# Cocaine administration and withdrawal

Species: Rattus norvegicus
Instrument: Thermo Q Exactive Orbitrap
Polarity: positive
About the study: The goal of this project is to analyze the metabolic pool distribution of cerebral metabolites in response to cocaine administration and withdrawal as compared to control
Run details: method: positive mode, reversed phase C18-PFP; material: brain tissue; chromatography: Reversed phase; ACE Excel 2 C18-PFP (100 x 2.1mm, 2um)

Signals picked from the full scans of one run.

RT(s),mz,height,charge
31,154.8,1.2e5,-
31,308.2,1.4e5,-
31,129.2,5.7e4,-
32,154.1,1.2e5,-
32,303.9,1.1e5,-
32,399.9,7.0e4,-
32,254.7,5.0e4,-
32,126.0,4.1e4,-
32,515.8,4.1e4,-
33,306.5,8.7e4,-
33,557.5,5.8e4,-
33,423.3,5.5e4,-
33,458.5,4.7e4,-
33,473.8,4.5e4,-
33,415.7,4.1e4,-
33,468.5,4.0e4,-
33,234.0,1.6e5,-
33,401.6,1.4e5,-
33,512.5,7.8e4,1
33,194.8,7.2e4,-
33,544.3,6.7e4,-
33,528.9,5.5e4,-
33,286.8,5.3e4,-
33,582.7,5.2e4,-
33,332.6,4.4e4,-
33,620.5,4.1e4,-
33,149.0,1.2e5,-
33,180.9,1.1e5,-
33,516.3,7.4e4,-
33,332.4,7.1e4,-
33,585.8,7.0e4,-
33,467.8,7.0e4,-
33,305.7,6.9e4,-
33,531.2,6.8e4,-
33,414.8,6.3e4,-
33,429.4,6.1e4,1
33,248.0,5.9e4,-
33,177.0,5.5e4,-
33,466.5,5.4e4,-
33,473.2,5.3e4,-
33,601.2,4.7e4,-
33,231.0,4.6e4,-
33,184.3,4.4e4,-
33,705.8,4.4e4,-
33,690.5,4.2e4,-
33,513.1,4.2e4,-
34,121.1,1.5e5,-
34,304.6,1.3e5,-
34,402.5,1.3e5,1
34,120.2,1.1e5,-
34,161.1,7.2e4,-
34,543.3,6.8e4,-
34,265.2,6.5e4,-
34,306.7,6.4e4,-
34,558.4,6.3e4,-
34,416.5,5.5e4,-
34,437.4,5.5e4,-
34,571.0,5.2e4,-
34,262.8,5.1e4,-
34,174.0,4.7e4,-
34,835.3,4.6e4,-
34,86.3,4.3e4,-
34,468.9,4.3e4,-
34,715.5,4.1e4,-
34,530.1,4.0e4,-
34,720.4,3.9e4,-
34,515.3,7.4e4,-
34,249.0,6.0e4,-
34,528.1,5.3e4,-
34,472.1,4.9e4,-
34,536.1,4.6e4,-
34,204.2,4.5e4,-
34,686.7,4.2e4,-
35,514.2,9.7e4,-
35,251.1,6.6e4,-
35,424.1,5.7e4,-
35,409.3,4.1e4,-
35,425.0,4.0e4,-
35,300.9,4.0e4,-
35,756.7,3.9e4,-
35,183.1,7.1e4,-
35,215.1,5.4e4,-
36,321.0,6.4e4,-
36,173.0,5.4e4,-
36,236.9,4.0e4,-
36,456.6,6.0e4,-
36,388.8,5.0e4,-
36,372.9,4.7e4,-
36,556.4,4.5e4,-
36,288.8,4.2e4,-
36,662.7,8.7e4,-
36,782.7,5.7e4,-
36,298.2,4.4e4,-
37,494.7,1.7e5,-
37,410.7,1.7e5,-
37,358.8,1.6e5,-
37,290.9,1.5e5,-
37,478.8,1.4e5,-
37,426.7,1.2e5,-
37,510.7,1.2e5,1
37,646.6,1.2e5,1
37,594.7,1.2e5,-
37,442.7,8.3e4,-
37,109.1,6.7e4,-
37,682.7,6.6e4,-
37,462.8,6.5e4,-
37,209.1,5.9e4,-
37,798.3,5.8e4,-
37,766.5,5.5e4,-
37,598.6,5.3e4,-
37,823.7,4.7e4,-
37,428.8,4.1e4,-
37,344.9,4.0e4,-
37,242.9,1.6e5,-
37,578.7,1.5e5,1
37,562.6,1.2e5,1
37,546.6,1.0e5,-
37,730.6,9.9e4,1
37,394.8,9.4e4,-
37,698.6,8.4e4,1
37,564.7,8.4e4,-
37,714.6,8.3e4,-
37,678.6,8.2e4,-
37,614.7,7.8e4,-
37,664.6,7.6e4,-
37,530.6,7.3e4,-
37,648.6,6.2e4,-
37,716.5,6.1e4,-
37,596.5,6.1e4,-
37,374.9,6.0e4,-
37,611.7,6.0e4,-
37,494.0,5.9e4,-
37,496.8,5.6e4,-
37,681.8,5.6e4,-
37,833.2,5.5e4,-
37,700.5,5.5e4,-
37,612.7,5.4e4,-
37,920.6,5.3e4,-
37,512.8,5.1e4,-
37,580.6,5.0e4,-
37,745.9,4.9e4,-
37,797.6,4.9e4,-
37,968.4,4.8e4,-
37,610.5,4.1e4,-
37,458.6,4.0e4,-
37,159.0,1.2e5,-
37,310.8,9.9e4,-
37,879.9,8.2e4,-
37,989.2,8.1e4,1
37,755.9,8.1e4,-
37,843.3,7.9e4,-
37,652.1,7.8e4,-
37,671.0,7.3e4,-
37,623.8,6.9e4,1
37,656.7,6.8e4,-
37,600.7,6.8e4,-
37,632.9,6.7e4,-
37,964.9,6.7e4,-
37,937.2,6.5e4,-
37,621.1,6.4e4,-
37,545.5,6.3e4,-
37,606.9,6.3e4,-
37,688.6,6.1e4,-
37,660.7,5.9e4,-
37,232.1,5.8e4,-
37,661.9,5.8e4,-
37,640.9,5.8e4,-
37,763.1,5.7e4,-
37,604.9,5.5e4,-
37,582.7,5.5e4,1
37,988.1,5.4e4,-
37,819.2,5.3e4,-
37,227.1,5.3e4,-
37,831.5,5.2e4,-
37,631.8,5.2e4,-
37,747.8,5.1e4,-
37,694.2,5.1e4,-
37,85.1,5.1e4,-
37,572.8,5.1e4,-
37,634.3,5.1e4,-
37,615.8,5.1e4,-
37,619.8,5.0e4,-
37,676.9,4.9e4,-
37,446.9,4.8e4,-
37,551.9,4.8e4,-
37,505.8,4.7e4,-
37,649.8,4.6e4,1
37,294.8,4.6e4,-
37,666.7,4.6e4,-
37,956.6,4.5e4,-
37,804.0,4.5e4,1
37,593.9,4.5e4,-
37,733.2,4.5e4,-
37,776.9,4.5e4,-
37,813.6,4.4e4,-
37,553.0,4.4e4,-
37,533.0,4.3e4,-
37,639.5,4.1e4,-
37,585.9,4.1e4,-
38,348.8,1.3e5,-
38,944.8,1.2e5,1
38,280.9,1.1e5,-
38,950.5,1.0e5,-
38,976.6,1.0e5,-
38,959.7,9.9e4,-
38,892.6,9.7e4,1
38,724.0,9.5e4,-
38,958.3,9.3e4,-
38,296.8,9.3e4,-
38,948.2,9.2e4,-
38,910.4,9.2e4,1
38,882.2,9.2e4,-
38,805.5,9.2e4,-
38,622.7,9.1e4,-
38,927.6,9.1e4,-
38,914.5,9.0e4,1
38,778.2,8.8e4,1
38,806.6,8.7e4,-
38,669.6,8.6e4,-
38,208.2,8.5e4,-
38,741.6,8.5e4,1
38,788.4,8.5e4,-
38,608.6,8.3e4,-
38,793.6,8.1e4,-
38,730.1,8.1e4,-
38,887.7,8.1e4,1
38,178.2,8.1e4,-
38,679.7,8.0e4,-
38,952.8,8.0e4,-
38,725.4,8.0e4,-
38,999.5,8.0e4,-
38,861.6,7.9e4,1
38,896.3,7.8e4,-
38,982.6,7.8e4,1
38,668.5,7.7e4,-
38,529.1,7.6e4,-
38,781.7,7.6e4,-
38,807.8,7.5e4,-
38,821.9,7.5e4,-
38,574.9,7.4e4,-
38,629.9,7.4e4,-
38,846.8,7.3e4,1
38,814.5,7.3e4,-
38,516.2,7.3e4,-
38,660.2,7.2e4,-
38,820.9,7.1e4,-
38,962.9,6.9e4,1
38,771.9,6.9e4,-
38,883.5,6.9e4,-
38,611.2,6.8e4,-
38,709.7,6.8e4,-
38,672.9,6.8e4,-
38,773.9,6.6e4,1
38,957.3,6.6e4,-
38,942.6,6.6e4,-
38,903.9,6.5e4,-
38,763.9,6.5e4,1
38,943.7,6.5e4,-
38,710.7,6.5e4,-
38,498.7,6.4e4,-
38,849.6,6.4e4,-
38,868.0,6.4e4,-
38,613.8,6.4e4,-
38,796.1,6.3e4,-
38,720.8,6.3e4,-
38,713.0,6.1e4,-
38,856.6,6.0e4,-
38,921.9,6.0e4,-
38,538.6,5.9e4,-
38,969.0,5.9e4,1
38,858.6,5.8e4,1
38,589.6,5.8e4,-
38,695.8,5.8e4,-
38,922.9,5.8e4,-
38,599.8,5.8e4,-
38,548.8,5.8e4,-
38,908.4,5.8e4,1
38,625.9,5.7e4,-
38,663.6,5.7e4,-
38,683.8,5.7e4,-
38,918.7,5.7e4,-
38,838.5,5.6e4,-
38,876.4,5.6e4,1
38,592.8,5.5e4,-
38,790.7,5.5e4,1
38,542.8,5.5e4,-
38,992.6,5.5e4,-
38,728.2,5.4e4,1
38,802.8,5.4e4,-
38,540.7,5.4e4,-
38,531.9,5.3e4,-
38,500.8,5.3e4,-
38,676.3,5.3e4,-
38,446.1,5.3e4,-
38,601.8,5.3e4,-
38,793.0,5.3e4,1
38,581.6,5.3e4,-
38,895.8,5.3e4,-
38,972.4,5.3e4,-
38,843.6,5.3e4,-
38,590.6,5.2e4,-
38,609.9,5.1e4,-
38,890.7,5.1e4,-
38,503.9,5.1e4,-
38,427.8,5.1e4,-
38,556.8,5.1e4,-
38,736.5,5.0e4,-
38,642.9,5.0e4,-
38,641.9,5.0e4,-
38,624.9,4.9e4,-
38,685.6,4.9e4,-
38,749.4,4.9e4,-
38,939.0,4.9e4,-
38,689.7,4.8e4,-
38,746.5,4.8e4,-
38,817.4,4.8e4,-
38,744.2,4.7e4,-
38,468.7,4.6e4,-
38,873.6,4.5e4,-
38,906.4,4.4e4,-
38,796.7,4.4e4,-
38,692.8,4.4e4,-
38,534.1,4.4e4,-
38,978.4,4.3e4,-
38,566.8,4.3e4,-
38,879.4,4.3e4,-
38,750.6,4.2e4,-
38,751.2,4.2e4,-
38,924.8,4.2e4,-
38,802.1,4.2e4,-
38,643.7,4.1e4,-
38,576.9,4.1e4,-
38,824.8,4.1e4,-
38,522.7,4.1e4,-
38,514.7,4.0e4,-
38,785.8,4.0e4,-
38,718.6,4.0e4,-
38,810.3,4.0e4,-
38,975.3,4.0e4,-
38,620.5,3.9e4,-
38,180.1,1.5e5,-
38,128.1,1.4e5,-
38,246.2,1.3e5,-
38,929.6,8.7e4,1
38,924.1,8.5e4,-
38,933.2,8.3e4,1
38,811.9,7.9e4,-
38,993.5,7.6e4,-
38,760.3,7.3e4,-
38,939.5,7.3e4,-
38,839.7,6.8e4,-
38,618.9,6.6e4,-
38,863.7,6.5e4,1
38,652.9,6.2e4,-
38,604.2,6.2e4,-
38,707.8,6.1e4,-
38,956.0,6.0e4,-
38,898.7,6.0e4,1
38,966.5,5.9e4,1
38,607.7,5.9e4,-
38,698.1,5.8e4,1
38,947.0,5.8e4,-
38,957.9,5.7e4,-
38,837.4,5.7e4,-
38,865.8,5.6e4,-
38,691.8,5.6e4,-
38,883.9,5.4e4,-
38,753.4,5.4e4,-
38,852.2,5.3e4,-
38,855.8,5.3e4,-
38,832.2,5.3e4,-
38,665.6,5.2e4,-
38,827.0,5.1e4,-
38,979.3,5.1e4,1
38,996.6,5.0e4,1
38,845.6,4.9e4,-
38,855.1,4.9e4,-
38,891.5,4.8e4,-
38,822.5,4.7e4,-
38,980.8,4.6e4,-
38,932.3,4.6e4,-
38,913.5,4.4e4,-
38,703.6,4.4e4,-
38,496.0,4.4e4,-
38,638.6,4.3e4,-
38,605.4,4.1e4,-
38,492.7,4.0e4,-
38,777.7,3.9e4,-
39,134.2,1.2e5,-
39,318.1,9.0e4,-
39,866.5,7.6e4,-
39,946.6,6.0e4,-
39,984.5,6.0e4,-
39,869.8,5.9e4,-
39,320.9,5.7e4,-
39,862.4,5.6e4,-
39,276.3,5.4e4,-
39,653.5,5.4e4,-
39,776.1,5.4e4,-
39,834.8,5.4e4,-
